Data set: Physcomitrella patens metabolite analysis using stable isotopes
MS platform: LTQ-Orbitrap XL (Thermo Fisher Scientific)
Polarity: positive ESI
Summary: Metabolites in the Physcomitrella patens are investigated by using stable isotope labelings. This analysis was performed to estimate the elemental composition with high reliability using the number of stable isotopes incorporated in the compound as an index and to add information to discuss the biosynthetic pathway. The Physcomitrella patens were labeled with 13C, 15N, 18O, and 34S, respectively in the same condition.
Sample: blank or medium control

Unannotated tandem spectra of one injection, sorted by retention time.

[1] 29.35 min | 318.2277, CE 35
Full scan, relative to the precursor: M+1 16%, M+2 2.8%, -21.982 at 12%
M/Z  rel_int
121.074  6
123.136  11
159.119  8
214.964  46
237.254  13
254.895  98
272.111  19
272.943  100
277.061  19
300.039  18

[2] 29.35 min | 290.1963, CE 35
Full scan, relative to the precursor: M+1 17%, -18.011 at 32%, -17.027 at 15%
M/Z  rel_int
172.212  34
227.240  16
243.876  22
245.029  35
248.861  100
266.854  14
272.278  96
273.041  46
278.964  13
281.130  34

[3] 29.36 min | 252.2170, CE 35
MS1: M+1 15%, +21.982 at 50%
M/Z  rel_int
118.137  3
124.033  2
166.967  2
192.175  3
207.072  100
207.983  3
210.999  14
234.078  15

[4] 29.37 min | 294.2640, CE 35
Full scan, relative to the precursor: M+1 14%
M/Z  rel_int
181.212  3
230.736  11
249.152  100
252.938  2
276.169  8
277.134  2

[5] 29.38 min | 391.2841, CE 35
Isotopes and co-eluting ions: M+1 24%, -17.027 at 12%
M/Z  rel_int
149.068  100
167.012  27
259.962  7
278.959  40
309.058  7
327.036  19
344.965  12
346.092  6
346.965  6
373.262  8

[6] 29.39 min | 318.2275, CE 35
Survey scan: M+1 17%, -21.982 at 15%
M/Z  rel_int
95.050  10
137.172  20
157.192  8
214.904  50
255.013  100
272.290  33
272.994  99
276.950  27
300.091  24
300.895  20

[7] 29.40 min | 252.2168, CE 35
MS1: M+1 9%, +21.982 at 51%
M/Z  rel_int
140.116  2
166.205  4
206.033  3
207.198  100
209.114  7
211.090  20
231.188  2
231.842  12
234.166  21
235.871  6

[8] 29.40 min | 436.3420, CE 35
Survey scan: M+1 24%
M/Z  rel_int
279.188  3
297.259  5
337.224  4
355.131  13
373.218  21
391.118  100
394.658  5
413.655  4
418.153  13
419.057  8

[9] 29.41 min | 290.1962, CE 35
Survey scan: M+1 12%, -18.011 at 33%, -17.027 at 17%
M/Z  rel_int
157.118  14
171.106  18
227.116  87
245.226  59
248.911  100
267.044  47
267.962  15
272.122  78
273.031  96
281.236  29

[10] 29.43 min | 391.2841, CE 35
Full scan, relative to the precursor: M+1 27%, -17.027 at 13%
M/Z  rel_int
149.036  100
167.039  25
260.081  15
260.786  10
278.927  50
309.172  10
326.910  18
345.118  12
372.100  8
372.933  10

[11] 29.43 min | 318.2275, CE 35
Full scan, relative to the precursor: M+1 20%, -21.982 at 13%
M/Z  rel_int
137.176  20
141.176  13
214.847  26
236.982  15
254.854  100
272.273  20
272.933  91
277.078  23
300.018  30
301.114  12

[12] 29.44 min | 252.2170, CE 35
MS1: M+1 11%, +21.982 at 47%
M/Z  rel_int
118.067  4
152.127  3
191.953  3
193.958  7
194.944  4
207.193  100
210.205  2
211.019  28
229.043  3
234.070  12

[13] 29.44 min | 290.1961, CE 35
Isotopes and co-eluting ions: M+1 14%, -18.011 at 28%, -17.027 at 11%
M/Z  rel_int
127.056  22
170.883  31
226.259  39
227.078  75
244.863  54
248.937  100
255.108  24
266.980  25
272.152  48
272.937  54

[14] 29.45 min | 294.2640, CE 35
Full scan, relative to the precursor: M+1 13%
M/Z  rel_int
123.163  2
173.055  3
249.120  100
252.877  4
253.918  3
276.022  6
277.071  4
278.714  3

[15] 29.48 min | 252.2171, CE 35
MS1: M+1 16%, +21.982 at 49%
M/Z  rel_int
207.083  100
211.105  19
228.820  3
234.006  16
236.077  3
240.245  3

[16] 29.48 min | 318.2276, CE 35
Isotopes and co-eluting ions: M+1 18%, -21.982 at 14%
M/Z  rel_int
96.952  7
123.117  15
158.926  12
179.121  10
214.817  32
254.948  98
273.016  100
276.905  29
300.186  17
301.039  10

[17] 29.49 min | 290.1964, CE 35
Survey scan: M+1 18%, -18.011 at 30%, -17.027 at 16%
M/Z  rel_int
168.897  14
184.942  12
226.212  22
226.890  42
244.025  34
245.077  100
248.971  97
266.917  40
272.327  53
273.053  80

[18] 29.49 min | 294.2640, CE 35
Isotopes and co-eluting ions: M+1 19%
M/Z  rel_int
101.052  3
199.242  3
230.867  14
249.155  100
252.879  4
276.303  9
285.230  3

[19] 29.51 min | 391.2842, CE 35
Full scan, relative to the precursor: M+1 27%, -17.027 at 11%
M/Z  rel_int
149.015  100
167.058  25
259.766  10
278.884  43
326.978  19
344.823  12
347.172  9
372.241  6
373.217  9
374.220  7

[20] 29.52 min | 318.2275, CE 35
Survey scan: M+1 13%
M/Z  rel_int
97.064  10
123.059  8
158.878  12
214.913  33
237.090  13
254.917  99
273.110  100
276.983  11
282.102  10
300.244  17

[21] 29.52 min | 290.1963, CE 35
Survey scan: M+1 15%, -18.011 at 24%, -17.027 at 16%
M/Z  rel_int
171.054  20
227.290  28
244.213  35
245.081  23
248.918  64
255.152  32
266.869  16
269.042  15
272.157  73
273.118  100

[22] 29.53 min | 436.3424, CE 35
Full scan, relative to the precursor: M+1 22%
M/Z  rel_int
308.026  3
355.054  16
373.019  24
390.947  100
394.977  5
400.781  3
403.991  3
418.249  6
418.915  3
420.879  3

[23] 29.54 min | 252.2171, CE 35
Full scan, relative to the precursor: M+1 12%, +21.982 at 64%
M/Z  rel_int
176.114  8
196.113  8
210.110  23
211.034  100
224.249  12
228.897  13
231.863  15
234.117  73
235.074  12
243.151  17

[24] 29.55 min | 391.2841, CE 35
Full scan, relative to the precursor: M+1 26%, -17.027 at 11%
M/Z  rel_int
149.134  100
150.179  7
167.059  25
278.955  45
298.146  8
309.160  9
327.023  18
344.970  17
372.263  9
373.143  9

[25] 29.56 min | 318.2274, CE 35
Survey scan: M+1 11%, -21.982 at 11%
M/Z  rel_int
123.075  15
137.124  23
179.148  15
214.994  38
237.278  25
254.864  87
273.047  100
276.979  27
300.100  27
301.117  25

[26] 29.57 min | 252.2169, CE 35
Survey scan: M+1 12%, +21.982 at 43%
M/Z  rel_int
117.112  3
188.949  4
192.108  3
207.073  100
211.250  12
219.230  2
224.152  3
229.101  5
234.138  23
236.286  6

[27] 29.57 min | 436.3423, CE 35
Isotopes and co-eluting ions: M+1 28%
M/Z  rel_int
243.142  2
247.141  2
265.230  2
337.150  2
354.914  7
373.007  13
391.047  100
394.714  4
418.124  6
419.445  3

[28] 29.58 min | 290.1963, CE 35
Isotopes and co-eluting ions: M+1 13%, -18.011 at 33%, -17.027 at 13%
M/Z  rel_int
160.072  5
227.221  13
237.152  8
244.004  7
244.923  9
248.122  6
249.083  23
255.247  24
272.332  94
273.291  100

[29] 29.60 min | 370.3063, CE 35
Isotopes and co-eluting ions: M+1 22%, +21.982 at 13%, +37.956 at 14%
M/Z  rel_int
325.282  100
326.268  2

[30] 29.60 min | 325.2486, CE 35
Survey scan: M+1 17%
M/Z  rel_int
255.198  12
262.292  4
272.254  32
273.271  24
290.215  100
291.271  10
307.216  22
308.201  33

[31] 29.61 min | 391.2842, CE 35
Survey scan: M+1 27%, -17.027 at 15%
M/Z  rel_int
149.017  100
167.091  24
278.949  42
299.108  6
310.059  4
327.915  5
373.216  6
380.762  2

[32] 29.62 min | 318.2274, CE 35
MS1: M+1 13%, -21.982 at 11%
M/Z  rel_int
97.085  5
159.023  5
215.045  21
237.227  7
255.090  60
272.321  21
273.075  100
276.853  9
283.160  5
300.078  13

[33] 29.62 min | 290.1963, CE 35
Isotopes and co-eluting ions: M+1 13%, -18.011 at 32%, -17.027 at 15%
M/Z  rel_int
171.093  5
206.250  3
227.248  9
237.207  5
245.210  10
248.946  15
254.770  12
270.052  3
272.193  89
273.291  100

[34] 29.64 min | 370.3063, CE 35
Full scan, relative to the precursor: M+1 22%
M/Z  rel_int
325.249  100

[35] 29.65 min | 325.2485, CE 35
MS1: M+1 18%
M/Z  rel_int
237.209  3
255.169  14
262.252  4
272.271  29
273.214  21
290.247  100
291.297  7
307.318  21
308.206  32

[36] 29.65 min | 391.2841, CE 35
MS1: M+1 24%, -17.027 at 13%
M/Z  rel_int
149.056  100
167.035  22
259.778  5
278.892  36
298.970  4
327.833  8
346.385  4
349.825  4
373.176  3

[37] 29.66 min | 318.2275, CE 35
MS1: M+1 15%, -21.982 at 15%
M/Z  rel_int
97.089  11
137.147  11
155.196  5
214.960  21
236.902  5
254.959  70
272.877  100
276.958  11
300.079  16
301.119  7

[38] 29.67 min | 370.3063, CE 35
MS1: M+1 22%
M/Z  rel_int
129.092  9
147.064  12
240.938  11
259.160  16
325.380  19
326.377  100
335.332  5
353.088  12
355.061  12

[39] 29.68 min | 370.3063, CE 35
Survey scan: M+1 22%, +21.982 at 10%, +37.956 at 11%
M/Z  rel_int
325.254  100
326.179  3

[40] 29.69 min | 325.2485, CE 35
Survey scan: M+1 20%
M/Z  rel_int
237.241  3
255.271  11
262.258  4
272.177  27
273.305  23
290.264  100
291.325  10
307.272  18
308.220  32

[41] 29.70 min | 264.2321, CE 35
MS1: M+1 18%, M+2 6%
M/Z  rel_int
219.229  100

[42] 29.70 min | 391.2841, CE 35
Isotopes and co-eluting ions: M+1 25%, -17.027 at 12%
M/Z  rel_int
149.007  100
167.064  25
278.997  31
298.821  4
327.043  3
327.979  5
345.889  3
356.119  2
373.073  9

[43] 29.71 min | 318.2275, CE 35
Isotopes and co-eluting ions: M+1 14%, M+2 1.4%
M/Z  rel_int
97.113  6
123.061  8
137.137  7
159.088  9
214.857  12
237.191  9
255.005  83
272.899  100
276.859  8
300.023  10

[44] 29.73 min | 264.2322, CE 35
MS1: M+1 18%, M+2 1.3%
M/Z  rel_int
219.226  100
220.241  7

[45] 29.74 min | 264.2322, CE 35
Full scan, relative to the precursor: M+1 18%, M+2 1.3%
M/Z  rel_int
100.057  3
220.249  100
247.138  8

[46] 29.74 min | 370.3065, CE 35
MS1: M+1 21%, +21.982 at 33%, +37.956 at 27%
M/Z  rel_int
307.205  7
325.229  100
352.279  8
353.321  2

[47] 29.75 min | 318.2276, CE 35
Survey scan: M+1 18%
M/Z  rel_int
97.075  7
123.147  9
141.099  6
179.148  6
214.762  16
255.109  49
272.229  13
272.928  100
299.939  10
301.275  5

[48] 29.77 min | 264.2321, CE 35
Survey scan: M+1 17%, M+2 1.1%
M/Z  rel_int
219.249  100
220.217  2

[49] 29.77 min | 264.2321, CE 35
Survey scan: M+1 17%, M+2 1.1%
M/Z  rel_int
100.091  3
220.219  100
247.280  8

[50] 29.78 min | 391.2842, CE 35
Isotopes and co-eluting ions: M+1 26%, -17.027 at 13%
M/Z  rel_int
149.001  100
167.049  20
260.117  5
260.718  11
278.998  39
328.359  4
345.019  4
346.070  4
349.933  4
373.100  5

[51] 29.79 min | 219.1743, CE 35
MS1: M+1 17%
M/Z  rel_int
203.199  100

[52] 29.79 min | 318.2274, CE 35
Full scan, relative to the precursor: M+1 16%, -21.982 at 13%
M/Z  rel_int
123.137  12
214.869  16
236.945  11
255.023  71
271.800  10
272.867  100
276.950  6
282.771  9
300.020  19
300.918  10

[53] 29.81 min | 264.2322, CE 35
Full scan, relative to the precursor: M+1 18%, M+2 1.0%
M/Z  rel_int
219.235  100
220.176  8

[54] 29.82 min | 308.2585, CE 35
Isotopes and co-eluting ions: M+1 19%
M/Z  rel_int
219.215  100
261.914  3
263.071  12
267.072  14
268.044  5
272.311  10
273.276  3
284.944  4
290.288  31
291.310  7

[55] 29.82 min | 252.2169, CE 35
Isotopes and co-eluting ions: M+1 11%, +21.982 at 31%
M/Z  rel_int
174.110  3
207.160  100
211.080  15
229.063  2
234.056  12
236.090  4

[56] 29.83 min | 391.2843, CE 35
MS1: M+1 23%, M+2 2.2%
M/Z  rel_int
149.109  100
167.076  23
279.081  37
327.073  3
328.116  3
345.776  5
349.871  6
355.217  3
373.135  6
373.957  5

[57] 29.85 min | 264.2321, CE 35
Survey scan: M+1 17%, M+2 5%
M/Z  rel_int
219.208  100
220.281  11
245.134  3
246.137  4
247.127  6

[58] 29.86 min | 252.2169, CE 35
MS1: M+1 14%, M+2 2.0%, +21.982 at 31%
M/Z  rel_int
176.227  3
192.148  3
207.066  100
211.149  5
234.172  9

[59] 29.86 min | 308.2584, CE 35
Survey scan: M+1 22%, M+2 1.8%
M/Z  rel_int
90.073  30
208.174  6
219.176  100
245.022  9
255.257  9
262.856  14
267.211  19
273.165  9
290.314  65
291.296  28

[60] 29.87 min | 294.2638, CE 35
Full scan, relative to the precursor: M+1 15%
M/Z  rel_int
123.108  3
230.895  7
249.074  100
252.822  3
276.242  10
277.044  3

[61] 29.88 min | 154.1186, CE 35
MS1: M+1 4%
M/Z  rel_int
57.047  15
83.111  14
90.885  42
95.909  13
109.931  100
112.101  78
112.942  78
136.054  78
137.092  24
145.186  20

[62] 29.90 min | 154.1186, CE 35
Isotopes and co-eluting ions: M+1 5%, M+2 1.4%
M/Z  rel_int
93.078  12
95.096  7
97.088  13
109.024  15
110.945  26
112.056  15
113.045  14
114.003  100
135.030  13
137.168  8

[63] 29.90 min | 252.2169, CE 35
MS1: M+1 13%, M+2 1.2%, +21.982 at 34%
M/Z  rel_int
117.029  3
207.000  100
211.056  13
228.935  5
234.055  13

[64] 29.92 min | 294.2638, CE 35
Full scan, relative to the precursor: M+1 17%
M/Z  rel_int
230.796  7
249.115  100
253.057  2
276.146  5

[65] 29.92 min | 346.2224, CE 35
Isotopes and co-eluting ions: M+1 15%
M/Z  rel_int
168.853  12
195.197  11
224.775  15
241.113  16
243.037  17
265.152  25
283.237  100
301.146  84
304.897  30
328.257  59

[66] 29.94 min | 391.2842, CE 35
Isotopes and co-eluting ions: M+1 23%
M/Z  rel_int
149.045  100
167.045  23
278.985  28
309.172  7
327.017  27
328.319  9
344.942  13
346.223  10
372.194  10
373.178  6

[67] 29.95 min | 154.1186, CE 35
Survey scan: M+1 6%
M/Z  rel_int
71.078  35
91.078  24
109.854  93
112.080  56
113.036  100
121.946  19
125.957  23
132.963  22
136.147  50
142.975  54

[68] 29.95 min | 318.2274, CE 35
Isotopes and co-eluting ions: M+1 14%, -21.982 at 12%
M/Z  rel_int
97.101  7
137.179  11
157.048  9
158.936  12
215.208  11
237.079  9
272.254  11
273.065  100
277.056  7
300.039  20

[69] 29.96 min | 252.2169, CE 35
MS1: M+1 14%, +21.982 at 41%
M/Z  rel_int
123.065  2
146.123  3
155.052  2
176.149  2
182.221  2
207.199  100
210.902  11
228.983  5
234.140  9

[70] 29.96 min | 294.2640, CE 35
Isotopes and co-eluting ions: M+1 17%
M/Z  rel_int
231.258  2
249.112  100
251.126  2
253.140  4
276.113  7

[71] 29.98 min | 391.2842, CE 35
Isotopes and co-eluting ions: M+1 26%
M/Z  rel_int
149.026  100
167.022  24
260.229  12
260.851  8
279.044  44
299.059  8
327.089  26
345.218  8
346.216  8
373.083  8

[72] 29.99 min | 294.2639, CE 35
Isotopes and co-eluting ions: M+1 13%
M/Z  rel_int
173.077  2
231.020  6
247.978  5
249.057  100
253.030  3
253.934  2
276.171  5

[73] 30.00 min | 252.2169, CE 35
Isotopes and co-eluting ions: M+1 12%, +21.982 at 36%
M/Z  rel_int
193.152  2
207.166  100
211.013  18
234.027  9
236.091  6

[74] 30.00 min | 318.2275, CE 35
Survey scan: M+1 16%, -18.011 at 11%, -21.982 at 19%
M/Z  rel_int
123.078  10
155.180  9
179.108  7
215.041  24
237.182  6
255.079  100
272.964  99
276.939  10
300.094  22
301.145  10

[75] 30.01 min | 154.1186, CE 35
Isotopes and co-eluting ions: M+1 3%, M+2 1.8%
M/Z  rel_int
68.946  13
97.924  3
109.978  100
112.051  40
113.079  48
114.074  8
124.947  19
126.052  25
134.123  7
136.009  35

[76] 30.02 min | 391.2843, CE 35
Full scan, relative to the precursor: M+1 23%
M/Z  rel_int
149.062  100
167.085  24
260.057  9
260.721  10
278.860  38
298.259  10
326.996  19
328.961  9
345.031  20
372.127  11

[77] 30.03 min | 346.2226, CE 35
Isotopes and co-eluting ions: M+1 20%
M/Z  rel_int
183.211  10
265.220  24
273.931  7
283.198  100
300.957  65
305.000  15
327.060  9
328.195  42
329.089  7
330.126  9

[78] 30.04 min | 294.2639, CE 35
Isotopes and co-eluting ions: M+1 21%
M/Z  rel_int
230.753  9
249.258  100
250.110  2
252.855  4
253.754  4
276.331  5
285.059  3

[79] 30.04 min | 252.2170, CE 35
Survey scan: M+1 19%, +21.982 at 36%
M/Z  rel_int
205.981  7
207.161  100
209.963  3
211.011  25
212.128  2
216.194  2
228.953  3
234.239  21
236.120  8

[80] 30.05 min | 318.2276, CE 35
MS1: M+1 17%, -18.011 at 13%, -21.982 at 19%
M/Z  rel_int
137.092  10
140.987  6
214.996  21
237.083  9
255.075  46
272.767  100
277.010  14
298.085  7
299.887  26
301.241  9

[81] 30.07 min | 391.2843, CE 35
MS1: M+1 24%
M/Z  rel_int
149.034  100
166.957  26
278.919  40
299.110  6
327.007  16
345.034  17
346.039  6
372.043  8
373.174  9
374.134  6

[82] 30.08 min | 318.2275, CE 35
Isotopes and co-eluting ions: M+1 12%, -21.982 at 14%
M/Z  rel_int
123.125  9
140.967  10
214.895  22
237.062  10
254.928  100
269.334  10
272.153  14
273.004  88
299.979  16
301.021  16

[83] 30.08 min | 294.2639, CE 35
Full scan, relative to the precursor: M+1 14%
M/Z  rel_int
172.948  2
230.856  5
249.131  100
252.912  4
253.929  4
276.094  9
277.090  4

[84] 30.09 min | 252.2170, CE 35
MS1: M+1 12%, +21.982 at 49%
M/Z  rel_int
122.077  3
206.041  2
207.224  100
208.225  3
211.040  23
229.106  4
231.828  4
233.987  23
234.772  5

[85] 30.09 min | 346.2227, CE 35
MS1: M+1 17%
M/Z  rel_int
169.171  28
265.209  34
282.324  15
283.119  100
300.936  79
304.924  8
310.006  8
328.252  57
329.113  20
339.954  11

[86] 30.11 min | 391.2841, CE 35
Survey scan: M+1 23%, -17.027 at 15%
M/Z  rel_int
149.036  100
167.016  27
260.708  21
278.900  37
309.157  9
326.935  26
328.836  9
344.939  16
347.015  12
372.346  11

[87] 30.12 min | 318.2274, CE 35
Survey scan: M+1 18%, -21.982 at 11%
M/Z  rel_int
123.068  17
137.154  12
215.069  20
236.996  13
255.271  30
271.923  22
272.987  100
276.948  15
299.987  25
300.882  19

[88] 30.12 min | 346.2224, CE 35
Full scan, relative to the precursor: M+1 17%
M/Z  rel_int
154.927  7
224.967  7
236.819  10
241.155  9
269.183  5
283.013  100
300.063  8
301.129  45
328.297  39
329.208  9

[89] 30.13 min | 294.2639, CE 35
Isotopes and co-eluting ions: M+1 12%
M/Z  rel_int
173.001  5
230.839  5
249.070  100
253.031  5
276.218  12

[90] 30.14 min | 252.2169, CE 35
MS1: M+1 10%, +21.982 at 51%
M/Z  rel_int
206.022  5
207.154  100
211.173  13
216.175  5
224.050  4
229.006  4
234.156  19

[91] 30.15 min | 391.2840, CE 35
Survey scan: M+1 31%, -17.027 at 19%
M/Z  rel_int
148.993  100
167.048  28
278.920  38
309.092  8
327.058  23
328.043  5
344.907  17
347.184  7
372.079  11
373.132  8

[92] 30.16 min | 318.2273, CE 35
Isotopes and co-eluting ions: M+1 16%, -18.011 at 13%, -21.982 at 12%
M/Z  rel_int
137.147  14
141.170  13
214.968  14
236.912  10
255.104  69
272.337  19
272.956  100
277.018  11
300.138  26
301.068  9

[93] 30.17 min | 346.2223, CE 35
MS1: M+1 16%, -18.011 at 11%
M/Z  rel_int
165.055  7
217.005  7
240.762  10
247.285  9
283.129  100
301.205  59
304.787  8
311.131  11
328.013  51
328.984  8

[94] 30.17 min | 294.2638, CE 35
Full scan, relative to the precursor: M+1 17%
M/Z  rel_int
123.114  2
249.079  100
253.017  4
276.045  9
282.014  2
285.266  3

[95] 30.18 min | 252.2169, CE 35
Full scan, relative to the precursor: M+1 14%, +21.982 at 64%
M/Z  rel_int
168.122  2
207.150  100
210.954  25
216.179  3
228.975  5
234.204  12
235.127  2
236.249  3
237.123  2

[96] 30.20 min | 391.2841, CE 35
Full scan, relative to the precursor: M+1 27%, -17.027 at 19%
M/Z  rel_int
149.041  100
167.036  23
278.914  35
297.968  7
298.956  7
309.269  8
327.000  23
345.132  12
347.130  7
371.933  6

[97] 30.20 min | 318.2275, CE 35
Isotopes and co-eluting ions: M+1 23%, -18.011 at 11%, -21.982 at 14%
M/Z  rel_int
137.166  13
214.751  16
237.288  7
254.929  100
272.876  87
277.075  12
282.972  8
300.190  20
301.126  17
309.279  7

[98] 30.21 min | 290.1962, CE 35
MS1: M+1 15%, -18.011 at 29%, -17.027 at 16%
M/Z  rel_int
127.125  15
171.120  13
226.881  63
243.907  11
245.054  40
249.038  98
254.872  22
272.256  100
273.115  52
281.971  13

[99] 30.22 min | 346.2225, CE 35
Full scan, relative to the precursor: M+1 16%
M/Z  rel_int
154.996  13
208.924  10
223.104  10
241.156  13
283.120  100
300.312  15
301.087  65
310.335  12
328.102  44
329.105  26

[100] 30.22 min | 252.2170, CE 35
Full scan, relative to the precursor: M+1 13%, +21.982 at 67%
M/Z  rel_int
195.848  2
207.039  100
207.932  4
209.954  3
211.071  17
229.067  3
232.112  3
234.054  15
236.109  7
242.875  5
